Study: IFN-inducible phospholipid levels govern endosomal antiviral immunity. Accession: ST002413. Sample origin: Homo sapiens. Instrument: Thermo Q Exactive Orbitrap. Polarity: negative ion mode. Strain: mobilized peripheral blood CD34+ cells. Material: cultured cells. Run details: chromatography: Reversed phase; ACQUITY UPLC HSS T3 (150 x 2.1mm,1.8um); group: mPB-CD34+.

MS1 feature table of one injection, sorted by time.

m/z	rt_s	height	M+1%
380.950	932	1.2e4	-
200.955	932	8.5e3	-
382.948	932	8.4e3	-
358.871	932	7.4e3	-
480.932	932	5.4e3	-
367.360	932	4.5e3	-
347.041	934	2.9e4	-
260.977	934	1.2e4	-
446.966	934	1.1e4	-
308.918	934	7.8e3	-
424.900	934	7.1e3	-
256.847	934	4.5e3	-
364.962	935	2.1e4	-
342.897	935	1.2e4	-
345.017	935	5.0e3	-
166.993	935	4.1e3	-
167.020	936	6.7e3	-
255.248	939	5.3e3	-
283.257	939	4.0e3	-
280.852	939	4.0e3	-
253.146	939	3.8e3	-
243.954	939	7.0e3	-
209.155	939	3.8e3	-
161.897	940	3.9e3	-
256.201	941	5.0e3	-
1165.991	942	4.1e3	-
331.001	943	4.4e3	-
317.891	943	3.8e3	-
339.328	943	5.4e3	-
315.895	943	4.2e3	-
150.067	945	1.8e4	-
325.313	945	5.0e3	-
258.914	946	7.0e3	-
200.137	947	4.4e3	-
340.918	947	4.1e3	-
295.265	947	3.8e3	-
506.903	948	4.7e3	-
186.158	948	3.8e3	-
257.213	949	4.1e3	-
1281.004	949	4.1e3	-
